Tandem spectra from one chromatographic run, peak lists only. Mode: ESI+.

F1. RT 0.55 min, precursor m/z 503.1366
82.0583 [0.06], 85.0228 [0.06], 114.0232 [0.10], 145.0516 [0.08], 161.0190 [0.09],
163.0596 [0.07], 168.9193 [0.06], 256.9890 [0.06], 283.0238 [0.08], 293.0617 [0.08],
324.0234 [0.06], 341.0848 [0.23], 342.1069 [0.07], 343.9308 [0.10], 379.9832 [0.09],
405.9621 [0.07], 446.5233 [0.08], 503.1377 [1.00]

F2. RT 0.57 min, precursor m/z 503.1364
161.0187 [0.07], 181.0720 [0.08], 182.0220 [0.06], 248.0602 [0.06], 255.0817 [0.05],
263.0761 [0.07], 293.1772 [0.06], 316.9661 [0.06], 341.0834 [0.30], 342.0911 [0.09],
350.0217 [0.06], 357.0185 [0.06], 388.1392 [0.06], 399.0559 [0.06], 427.0193 [0.06],
427.8845 [0.07], 472.3993 [0.07], 503.1374 [1.00]

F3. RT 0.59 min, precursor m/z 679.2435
337.1070 [0.31], 338.1073 [0.06], 365.1381 [1.00], 366.1412 [0.16], 367.1462 [0.08]

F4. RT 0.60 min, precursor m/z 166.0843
84.9568 [0.11], 105.0304 [0.09], 106.0356 [0.05], 118.9421 [0.05], 119.8871 [0.05],
120.0770 [1.00], 131.0486 [0.12], 132.0508 [0.05], 132.1034 [0.04], 145.0203 [0.06],
153.0114 [0.05], 163.0208 [0.06], 166.0826 [0.46]

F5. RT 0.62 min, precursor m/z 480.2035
87.0331 [0.04], 103.0505 [0.04], 120.0770 [0.30], 166.0839 [1.00], 167.0910 [0.09],
204.9944 [0.04], 220.0098 [0.06], 302.9865 [0.04], 309.2116 [0.04], 330.6609 [0.05],
337.0165 [0.06], 337.1052 [0.17], 338.1101 [0.04], 339.0996 [0.05], 349.0577 [0.08],
379.8429 [0.04], 405.0300 [0.04], 407.0674 [0.05]

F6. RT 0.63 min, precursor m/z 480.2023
101.0592 [0.04], 120.0787 [0.35], 149.0505 [0.07], 163.0664 [0.04], 166.0843 [1.00],
167.0864 [0.16], 168.0416 [0.04], 233.0801 [0.06], 262.1177 [0.04], 278.0736 [0.05],
294.0374 [0.06], 337.1070 [0.26], 353.0790 [0.05], 370.0398 [0.05], 386.1092 [0.04]

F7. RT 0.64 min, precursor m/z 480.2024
120.0767 [0.20], 121.0809 [0.05], 125.0925 [0.05], 149.0511 [0.13], 166.0854 [1.00],
167.0905 [0.09], 337.1044 [0.13], 338.1135 [0.09], 352.9769 [0.05], 424.0268 [0.04],
448.7807 [0.04]

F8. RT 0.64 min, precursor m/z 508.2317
105.0251 [0.06], 120.0748 [0.19], 163.0730 [0.11], 166.0853 [1.00], 167.0894 [0.13],
246.9817 [0.05], 280.0605 [0.06], 287.0251 [0.06], 297.0916 [0.06], 302.0167 [0.06],
337.1085 [0.25], 338.1111 [0.15], 347.0081 [0.05], 365.1385 [0.23], 372.9191 [0.06],
432.0143 [0.06], 438.8783 [0.07], 491.0881 [0.08]

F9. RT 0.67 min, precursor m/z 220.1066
86.0933 [0.06], 105.0288 [0.08], 132.0998 [0.10], 162.9369 [0.07], 173.1203 [0.08],
176.1173 [1.00], 177.1246 [0.18], 181.0562 [0.08], 183.0367 [0.07], 185.0782 [0.09],
187.0485 [0.06], 191.0454 [0.06], 197.0374 [0.14], 208.0288 [0.07], 209.0318 [0.07],
209.0688 [0.10], 214.0531 [0.10], 220.1037 [0.34]

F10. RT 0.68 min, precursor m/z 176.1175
84.9554 [0.07], 86.0215 [0.07], 101.0182 [0.08], 113.0626 [0.07], 116.9272 [0.06],
129.0505 [0.10], 130.0904 [0.08], 136.9514 [0.09], 139.0751 [0.11], 145.0346 [0.10],
154.9948 [0.14], 157.0825 [0.06], 158.0852 [0.08], 176.1166 [1.00]

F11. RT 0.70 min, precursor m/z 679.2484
332.0711 [0.05], 337.0624 [0.05], 337.1013 [0.37], 338.1032 [0.15], 355.1374 [0.04],
365.1358 [1.00], 366.1410 [0.23], 367.1389 [0.06], 418.8726 [0.04], 467.0011 [0.04],
589.1070 [0.05], 622.8007 [0.04]

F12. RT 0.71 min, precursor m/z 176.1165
111.0772 [0.06], 115.0265 [0.11], 115.9924 [0.06], 124.9977 [0.06], 130.0940 [0.05],
134.9413 [0.06], 144.0464 [0.07], 157.0799 [0.08], 158.0001 [0.06], 159.0655 [0.10],
167.0252 [0.05], 176.1153 [1.00]

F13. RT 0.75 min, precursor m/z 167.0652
79.0513 [0.07], 84.9361 [0.04], 84.9534 [0.11], 105.0292 [0.13], 118.9996 [0.03],
120.0759 [0.08], 125.9804 [0.09], 131.0842 [0.07], 134.0282 [0.05], 143.0331 [0.07],
143.9936 [0.16], 149.0886 [0.03], 167.0648 [1.00]

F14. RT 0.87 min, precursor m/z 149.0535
102.0515 [0.02], 105.0292 [0.13], 149.0574 [1.00]

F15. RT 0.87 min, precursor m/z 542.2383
228.1201 [0.15], 337.1035 [1.00], 338.1106 [0.14]

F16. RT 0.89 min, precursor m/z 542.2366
228.1185 [0.13], 337.1050 [1.00], 338.1084 [0.20]

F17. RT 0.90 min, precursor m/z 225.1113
76.0681 [0.04], 99.0752 [0.04], 105.0167 [0.03], 122.0194 [0.04], 141.0556 [0.04],
142.0131 [0.07], 144.0248 [0.05], 160.0285 [0.05], 163.0149 [0.07], 169.0844 [0.05],
174.0722 [0.06], 188.1256 [0.09], 205.0447 [0.04], 208.1294 [0.04], 209.1592 [0.05],
214.0649 [0.05], 222.1070 [0.04], 225.1116 [1.00]

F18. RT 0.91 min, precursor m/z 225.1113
86.0567 [0.08], 87.0211 [0.05], 103.0557 [0.05], 149.0579 [0.05], 158.9724 [0.05],
160.0232 [0.06], 166.0212 [0.06], 170.0454 [0.05], 180.0649 [0.05], 184.9924 [0.04],
188.1244 [0.16], 189.1305 [0.05], 201.0967 [0.05], 206.0090 [0.07], 216.1039 [0.05],
216.9796 [0.04], 223.1081 [0.04], 225.1130 [1.00]

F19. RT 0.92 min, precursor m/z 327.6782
188.1256 [0.10], 206.1377 [0.05], 225.1127 [1.00], 226.1136 [0.11], 228.1189 [0.05],
244.0815 [0.07], 262.0946 [0.07], 280.1019 [0.05]

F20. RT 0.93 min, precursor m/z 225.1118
105.0280 [0.06], 121.0630 [0.03], 146.1410 [0.06], 149.0563 [0.04], 159.9735 [0.05],
166.9536 [0.04], 167.0247 [0.03], 168.0773 [0.05], 188.1279 [0.11], 189.1377 [0.07],
201.0802 [0.04], 202.9984 [0.04], 206.1388 [0.08], 214.0715 [0.09], 215.0269 [0.03],
216.1078 [0.04], 225.1103 [1.00]

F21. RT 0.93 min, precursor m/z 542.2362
228.1198 [0.19], 337.1047 [1.00], 338.1070 [0.28]

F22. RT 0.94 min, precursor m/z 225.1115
76.0707 [0.05], 130.9975 [0.02], 141.9568 [0.02], 142.0160 [0.05], 160.0073 [0.02],
160.0318 [0.03], 160.1679 [0.02], 163.0762 [0.02], 167.0669 [0.02], 169.0867 [0.02],
170.1172 [0.05], 174.0777 [0.05], 178.0383 [0.02], 183.0834 [0.02], 188.1276 [0.11],
206.1392 [0.04], 216.0805 [0.03], 225.1116 [1.00]

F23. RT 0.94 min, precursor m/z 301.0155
108.0673 [0.05], 186.0887 [0.42], 221.0574 [1.00], 222.0617 [0.10], 223.0556 [0.20],
301.0147 [0.09]

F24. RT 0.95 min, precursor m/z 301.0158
185.0804 [0.05], 186.0900 [0.17], 204.0299 [0.05], 219.0486 [0.06], 221.0585 [1.00],
222.0598 [0.21], 223.0551 [0.32], 225.1104 [0.07], 301.0161 [0.10]

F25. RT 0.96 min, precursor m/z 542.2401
228.1223 [0.11], 337.1050 [1.00], 338.1093 [0.25]

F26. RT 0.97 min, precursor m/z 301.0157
185.0786 [0.06], 186.0880 [0.08], 221.0575 [1.00], 222.0563 [0.13], 223.0538 [0.21],
301.0154 [0.20]

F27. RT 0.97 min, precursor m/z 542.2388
228.1225 [0.13], 337.1046 [1.00], 338.1078 [0.25]

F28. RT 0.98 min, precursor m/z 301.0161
157.0811 [0.06], 186.0883 [0.15], 187.0881 [0.04], 204.0321 [0.07], 221.0580 [1.00],
222.0598 [0.19], 223.0534 [0.19]

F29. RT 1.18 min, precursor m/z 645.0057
149.0598 [0.93], 257.0698 [0.52], 299.9987 [0.50], 309.1689 [0.71], 324.0287 [0.76],
334.1714 [0.50], 337.1067 [1.00], 338.1001 [0.83], 404.0404 [0.45], 456.3259 [0.55],
467.9296 [0.55], 527.9227 [0.48], 527.9625 [0.45], 553.0458 [0.45], 553.6484 [0.55],
569.9672 [0.95], 642.4990 [0.71], 645.0039 [0.52]

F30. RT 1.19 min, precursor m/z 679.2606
337.1041 [0.53], 338.1068 [0.14], 339.1061 [0.09], 365.1368 [1.00], 366.1397 [0.34],
369.6906 [0.05], 401.9695 [0.04], 501.8316 [0.07], 540.4610 [0.08], 544.7514 [0.05],
545.5353 [0.04], 547.4566 [0.04], 553.2020 [0.07], 588.8837 [0.04], 622.0285 [0.06]

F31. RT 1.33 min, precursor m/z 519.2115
97.0938 [0.06], 146.0567 [0.12], 188.0712 [0.41], 189.0688 [0.20], 205.0955 [1.00],
206.0992 [0.08], 207.0653 [0.06], 235.0589 [0.14], 265.0138 [0.05], 275.1775 [0.05],
313.0798 [0.06], 333.0341 [0.07], 337.1057 [0.32], 338.1054 [0.10], 408.0487 [0.07],
442.0574 [0.06], 489.5481 [0.08], 517.2058 [0.07]

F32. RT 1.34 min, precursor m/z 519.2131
188.0694 [0.54], 189.0699 [0.18], 205.0965 [1.00], 206.1035 [0.06], 217.0100 [0.04],
337.1053 [0.15], 448.0618 [0.04]

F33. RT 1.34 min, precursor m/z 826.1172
188.0699 [0.10], 205.0950 [0.16], 206.1006 [0.05], 540.0102 [0.04], 622.0266 [1.00],
623.0294 [0.13], 624.0588 [0.04]

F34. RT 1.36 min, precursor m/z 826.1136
188.0687 [0.09], 205.0985 [0.13], 622.0298 [1.00], 623.0386 [0.15], 623.0869 [0.06]

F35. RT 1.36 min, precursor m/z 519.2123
146.0573 [0.19], 159.0811 [0.13], 188.0689 [1.00], 189.0749 [0.14], 205.0984 [0.75],
206.1028 [0.22], 261.1280 [0.08], 263.0590 [0.11], 267.0641 [0.08], 271.9262 [0.07],
283.0439 [0.07], 337.1064 [0.21], 349.2106 [0.07], 353.0575 [0.06], 381.9591 [0.06],
420.9607 [0.06], 487.9983 [0.07], 517.1212 [0.07]

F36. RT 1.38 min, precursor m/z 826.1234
188.0686 [0.19], 205.0944 [0.30], 206.0993 [0.04], 622.0294 [1.00], 623.0333 [0.05]

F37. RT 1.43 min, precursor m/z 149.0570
84.0389 [0.03], 95.0420 [0.03], 98.9986 [0.03], 105.0293 [0.27], 113.9587 [0.02],
131.0670 [0.03], 149.0575 [1.00]

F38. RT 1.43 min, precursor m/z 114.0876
90.9478 [0.08], 96.0734 [0.04], 96.0855 [0.04], 100.9411 [0.05], 103.0050 [0.07],
114.0878 [1.00]

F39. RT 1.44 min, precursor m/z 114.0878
90.9445 [0.28], 96.0052 [0.04], 114.0880 [1.00]

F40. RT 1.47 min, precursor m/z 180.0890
105.0325 [0.04], 125.0939 [0.07], 132.9538 [0.06], 134.9905 [0.05], 135.0571 [0.07],
143.1077 [0.04], 144.0588 [0.11], 155.0378 [0.06], 157.9749 [0.06], 159.0423 [0.08],
160.0581 [0.06], 162.0757 [0.08], 163.0205 [0.05], 171.0838 [1.00], 180.0885 [0.58]

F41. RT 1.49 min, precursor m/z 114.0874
100.9396 [0.03], 114.0875 [1.00]

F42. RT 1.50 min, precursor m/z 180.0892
125.0942 [0.17], 133.0492 [0.04], 143.1010 [0.04], 144.0569 [0.12], 153.0692 [0.07],
161.0043 [0.04], 162.0777 [0.10], 162.1043 [0.04], 171.0841 [1.00], 180.0894 [0.59]

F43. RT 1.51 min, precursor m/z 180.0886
138.0430 [0.04], 143.1043 [0.10], 149.0191 [0.04], 162.0803 [0.09], 171.0836 [1.00],
175.1049 [0.05], 180.0894 [0.87]

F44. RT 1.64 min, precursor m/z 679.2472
269.0685 [0.04], 334.0478 [0.05], 337.0758 [0.05], 337.1047 [0.32], 337.1416 [0.04],
338.1130 [0.17], 365.1383 [1.00], 366.1429 [0.19], 377.0614 [0.04], 396.4775 [0.04],
471.1043 [0.04], 519.9965 [0.04], 632.7274 [0.04]

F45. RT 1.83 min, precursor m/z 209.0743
105.0296 [0.14], 109.0987 [0.09], 149.0559 [1.00], 150.0612 [0.05], 184.9487 [0.06],
209.0778 [0.64]

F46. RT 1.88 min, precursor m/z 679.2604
217.0363 [0.05], 234.0168 [0.05], 337.1051 [0.63], 338.1075 [0.14], 339.1157 [0.06],
349.1061 [0.04], 351.9905 [0.04], 365.1350 [1.00], 366.1400 [0.42], 367.1414 [0.05],
371.0884 [0.06], 409.4529 [0.05], 427.0825 [0.04], 505.1768 [0.04], 508.9780 [0.05],
580.6902 [0.05], 592.1432 [0.07], 646.4949 [0.05]

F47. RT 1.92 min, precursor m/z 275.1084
145.0964 [0.05], 149.0999 [0.06], 169.0466 [0.09], 175.0065 [0.10], 206.0251 [0.06],
207.0521 [0.05], 220.8859 [0.06], 227.0591 [0.08], 230.0751 [0.08], 249.1299 [0.09],
252.9118 [0.07], 258.1332 [0.06], 259.1172 [0.22], 267.0109 [0.07], 275.1103 [1.00]

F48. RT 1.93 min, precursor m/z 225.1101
105.0286 [0.13], 127.0730 [0.10], 145.9272 [0.05], 149.0915 [0.07], 161.9773 [0.08],
169.0819 [0.08], 174.9175 [0.07], 182.9478 [0.06], 193.0486 [0.08], 208.0990 [0.10],
225.1100 [1.00]

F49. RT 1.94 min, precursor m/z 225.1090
105.0308 [0.17], 111.0700 [0.08], 124.9664 [0.07], 127.0972 [0.06], 149.0088 [0.05],
153.0891 [0.05], 159.9658 [0.05], 163.0727 [0.05], 181.0815 [0.05], 183.0758 [0.06],
191.9695 [0.05], 195.0361 [0.06], 201.9301 [0.05], 207.1028 [0.12], 208.1619 [0.06],
209.1582 [0.08], 223.1333 [0.05], 225.1080 [1.00]

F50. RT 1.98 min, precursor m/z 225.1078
100.1064 [0.05], 103.0311 [0.05], 119.0831 [0.06], 131.9698 [0.05], 136.9417 [0.06],
164.0367 [0.09], 168.0310 [0.07], 170.9720 [0.08], 174.9919 [0.08], 177.9569 [0.05],
181.9463 [0.05], 182.0585 [0.09], 197.0806 [0.07], 207.1006 [0.13], 209.0753 [0.07],
209.1152 [0.05], 222.9785 [0.05], 225.1087 [1.00]

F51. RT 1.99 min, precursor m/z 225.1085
113.9668 [0.05], 127.1034 [0.05], 134.9848 [0.06], 151.0712 [0.05], 156.9934 [0.05],
163.0230 [0.06], 164.0306 [0.06], 167.1050 [0.06], 179.9820 [0.10], 196.1011 [0.07],
197.0114 [0.05], 200.9700 [0.05], 204.9654 [0.05], 207.1009 [0.05], 209.0118 [0.05],
215.0693 [0.07], 223.0720 [0.05], 225.1078 [1.00]

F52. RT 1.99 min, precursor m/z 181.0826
133.0258 [0.05], 134.9414 [0.06], 141.9555 [0.10], 150.0194 [0.07], 150.0981 [0.05],
155.0285 [0.05], 157.9719 [0.06], 159.9659 [0.28], 165.0540 [0.06], 165.0888 [0.07],
175.0297 [0.06], 177.9409 [0.07], 177.9746 [0.05], 181.0840 [1.00]

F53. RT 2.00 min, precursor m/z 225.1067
97.0963 [0.06], 106.0362 [0.10], 111.1109 [0.06], 120.0789 [0.07], 123.9766 [0.08],
127.0699 [0.07], 143.9576 [0.06], 151.1026 [0.08], 152.0678 [0.07], 161.9282 [0.06],
167.1136 [0.06], 181.1576 [0.07], 182.9757 [0.06], 191.1398 [0.06], 203.0728 [0.08],
208.0315 [0.06], 209.1559 [0.14], 225.1104 [1.00]

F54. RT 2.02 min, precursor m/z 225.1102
141.9530 [0.04], 163.9355 [0.04], 164.9806 [0.04], 165.1465 [0.05], 173.0614 [0.06],
177.0396 [0.05], 182.9582 [0.04], 184.9725 [0.06], 194.0217 [0.06], 202.9417 [0.04],
203.0897 [0.06], 207.0979 [0.11], 225.1079 [1.00]

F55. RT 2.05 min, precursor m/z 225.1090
105.0296 [0.12], 125.0538 [0.03], 126.0555 [0.04], 128.9490 [0.03], 145.9294 [0.03],
147.0815 [0.03], 153.0887 [0.03], 155.0690 [0.03], 163.0368 [0.03], 173.0338 [0.02],
180.0779 [0.03], 183.1344 [0.03], 196.0713 [0.03], 199.1138 [0.03], 203.0189 [0.03],
207.0914 [0.04], 209.0459 [0.03], 225.1078 [1.00]

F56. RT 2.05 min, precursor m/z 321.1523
96.0395 [0.04], 126.0201 [0.05], 155.0735 [0.06], 158.1189 [0.05], 158.9191 [0.05],
174.0964 [0.06], 189.0151 [0.05], 202.0922 [0.04], 204.9913 [0.07], 246.9914 [0.04],
249.0653 [0.06], 252.9042 [0.05], 296.0998 [0.06], 303.0955 [0.05], 303.1439 [0.41],
304.1440 [0.08], 319.1821 [0.12], 321.1513 [1.00]

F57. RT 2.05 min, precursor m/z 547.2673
233.0809 [0.11], 337.1058 [1.00], 338.1076 [0.22], 365.1416 [0.05], 547.2745 [0.07]

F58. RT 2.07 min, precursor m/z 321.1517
108.0835 [0.03], 174.1053 [0.04], 185.0357 [0.03], 204.9939 [0.04], 205.1020 [0.03],
217.0367 [0.03], 223.0684 [0.04], 232.0027 [0.03], 240.0456 [0.03], 259.1286 [0.03],
276.1210 [0.03], 279.0534 [0.05], 288.0843 [0.03], 292.0916 [0.03], 303.1416 [0.33],
304.1476 [0.10], 319.1617 [0.03], 321.1511 [1.00]

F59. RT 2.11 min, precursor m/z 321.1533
160.0559 [0.04], 167.0712 [0.05], 183.0235 [0.03], 205.0424 [0.04], 227.1180 [0.04],
239.0907 [0.06], 255.0609 [0.03], 261.0904 [0.04], 276.9118 [0.04], 285.0704 [0.05],
301.0668 [0.05], 303.0693 [0.03], 303.1400 [0.46], 304.1112 [0.04], 304.1430 [0.03],
304.2162 [0.04], 305.1687 [0.04], 321.1510 [1.00]

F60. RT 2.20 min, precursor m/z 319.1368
149.0550 [0.08], 151.0610 [0.03], 171.1002 [0.03], 172.0494 [0.04], 182.0773 [0.05],
195.0593 [0.03], 200.0962 [0.05], 215.0780 [0.05], 221.0306 [0.04], 231.0648 [0.03],
245.0575 [0.04], 249.0403 [0.03], 256.0259 [0.03], 271.0799 [0.03], 273.0419 [0.05],
274.0074 [0.04], 303.1398 [0.11], 319.1360 [1.00]

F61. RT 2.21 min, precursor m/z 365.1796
87.0418 [0.03], 99.0399 [0.03], 106.0673 [0.03], 142.1178 [0.02], 148.0761 [0.03],
187.1286 [0.03], 209.0448 [0.02], 275.0807 [0.03], 289.1656 [0.03], 291.0825 [0.03],
301.1836 [0.03], 324.2075 [0.04], 325.0845 [0.02], 332.1808 [0.03], 334.1005 [0.05],
347.1662 [0.31], 349.1768 [0.02], 365.1750 [1.00]

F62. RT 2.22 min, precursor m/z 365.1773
105.0240 [0.02], 158.9942 [0.02], 181.0852 [0.02], 235.0472 [0.02], 237.0256 [0.02],
259.1237 [0.02], 267.0487 [0.02], 290.0646 [0.02], 320.1942 [0.02], 324.2046 [0.02],
327.0661 [0.02], 332.1539 [0.02], 334.0669 [0.02], 347.1662 [0.18], 348.1726 [0.02],
350.1704 [0.02], 363.2391 [0.02], 365.1770 [1.00]

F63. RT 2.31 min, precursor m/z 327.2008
89.0384 [0.09], 89.0554 [0.42], 133.0829 [1.00], 140.0491 [0.11], 160.0894 [0.06],
177.1124 [0.23], 178.1175 [0.07], 181.0460 [0.09], 187.1146 [0.08], 221.1342 [0.11],
240.0913 [0.06], 261.1240 [0.07], 262.0148 [0.07], 270.0825 [0.07], 291.0812 [0.06],
325.1663 [0.11], 325.2035 [0.06], 327.2042 [0.62]

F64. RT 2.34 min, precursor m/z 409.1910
147.1334 [0.33], 169.0659 [0.26], 183.0653 [0.22], 194.0104 [0.22], 243.0536 [0.32],
277.0786 [0.23], 278.1072 [0.23], 279.1700 [0.26], 283.0912 [0.22], 302.1250 [0.23],
320.0629 [0.23], 321.0852 [0.22], 348.1159 [0.23], 369.2011 [0.41], 377.1769 [0.30],
391.1942 [1.00], 392.1897 [0.52], 407.1482 [0.51]

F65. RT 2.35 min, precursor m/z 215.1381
84.9544 [0.06], 101.0542 [0.07], 105.0180 [0.07], 113.0292 [0.08], 119.0653 [0.06],
128.0153 [0.12], 135.0808 [0.07], 137.0901 [0.17], 144.0410 [0.07], 153.0616 [0.09],
155.1015 [0.21], 174.9454 [0.05], 177.0857 [0.08], 179.1089 [0.07], 199.1303 [0.07],
215.1344 [1.00]

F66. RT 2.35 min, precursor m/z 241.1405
84.0411 [0.05], 86.0937 [0.04], 123.0734 [0.04], 126.0508 [0.10], 132.1042 [0.09],
149.0886 [0.04], 165.0858 [0.04], 165.1281 [0.04], 175.0688 [0.05], 179.0969 [0.05],
196.9222 [0.04], 197.0993 [0.04], 197.1314 [0.14], 223.1258 [0.07], 224.0601 [0.05],
225.1335 [0.05], 236.0999 [0.04], 241.1391 [1.00]

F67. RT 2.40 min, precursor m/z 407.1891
81.0309 [0.02], 143.0321 [0.04], 204.2458 [0.03], 209.0780 [0.08], 210.0793 [0.03],
219.0593 [0.03], 223.0961 [0.03], 235.0983 [0.05], 249.0371 [0.03], 249.1087 [0.07],
261.0723 [0.04], 268.0832 [0.03], 269.0743 [0.03], 319.0784 [0.02], 349.1788 [0.05],
361.2690 [0.03], 391.1925 [0.04], 407.1902 [1.00]

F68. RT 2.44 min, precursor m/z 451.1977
137.0539 [0.57], 149.0584 [0.51], 175.0733 [0.48], 181.0843 [0.42], 190.0404 [0.29],
193.0831 [0.47], 194.0843 [0.31], 216.1365 [0.35], 267.0923 [0.30], 269.1093 [0.52],
281.1292 [0.29], 303.1210 [0.29], 305.0519 [0.37], 332.6506 [0.38], 347.0992 [0.29],
347.1524 [1.00], 400.1309 [0.37], 449.2044 [0.55]

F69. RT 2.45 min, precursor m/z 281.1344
125.0956 [0.18], 139.0516 [0.18], 151.1099 [0.19], 156.1153 [0.22], 166.0705 [0.24],
169.1553 [0.22], 173.1312 [0.18], 177.9633 [0.17], 193.0735 [0.19], 195.0814 [0.19],
216.0918 [0.20], 244.0215 [0.20], 250.1178 [0.22], 263.0916 [0.23], 265.1413 [1.00],
269.0700 [0.17], 271.9440 [0.25], 279.1175 [0.22]

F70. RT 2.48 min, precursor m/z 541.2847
175.0262 [0.05], 181.0475 [0.17], 225.1120 [0.05], 249.1104 [0.06], 263.0887 [0.05],
282.1371 [0.08], 283.1432 [0.12], 284.1527 [0.04], 301.1132 [0.04], 313.0940 [0.05],
326.1017 [0.05], 337.0984 [0.14], 338.1034 [0.06], 523.2756 [0.19], 524.2687 [0.09],
539.1834 [0.24], 539.2325 [0.08], 541.2815 [1.00]

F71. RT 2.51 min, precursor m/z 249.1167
129.0679 [0.51], 131.0826 [0.72], 144.0557 [0.37], 157.0617 [0.38], 159.0786 [0.93],
171.0784 [0.69], 173.0554 [0.38], 175.0788 [0.46], 187.0735 [0.92], 188.0769 [0.93],
189.0887 [1.00], 203.0682 [0.66], 204.0795 [0.88], 205.0855 [0.38], 219.0982 [0.62],
221.1185 [0.67], 231.1002 [0.79], 234.0856 [0.44]

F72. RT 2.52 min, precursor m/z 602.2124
219.1006 [0.06], 249.1120 [1.00], 250.1158 [0.10], 251.1292 [0.09], 267.1231 [0.30],
268.1262 [0.05], 365.1233 [0.05], 521.1900 [0.10], 521.6841 [0.06], 602.2112 [0.25]

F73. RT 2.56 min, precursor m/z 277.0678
113.0975 [0.06], 117.0848 [0.06], 129.0508 [0.15], 159.0276 [0.07], 179.0232 [0.07],
179.0669 [0.05], 181.0793 [0.08], 185.1204 [0.07], 188.0262 [0.07], 203.0248 [0.06],
206.1137 [0.05], 253.0893 [0.05], 255.1288 [0.08], 257.1011 [0.08], 259.0857 [0.11],
275.1047 [0.05], 275.1752 [0.06], 277.0679 [1.00]

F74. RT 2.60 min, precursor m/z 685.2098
149.0427 [0.06], 153.0877 [0.06], 249.1119 [0.06], 266.1570 [0.07], 323.1469 [0.07],
327.1847 [0.06], 331.1490 [0.06], 337.1033 [0.18], 349.8809 [0.08], 353.2017 [0.09],
355.2103 [0.10], 369.2262 [0.20], 401.1551 [0.06], 443.2635 [0.06], 445.1493 [0.09],
622.0417 [0.07], 629.3747 [0.07], 685.2112 [1.00]

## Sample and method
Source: Homo sapiens
Mass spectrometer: maXis
Clinical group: healthy
Material: skin
Title: DrugMetabolism
Keywords: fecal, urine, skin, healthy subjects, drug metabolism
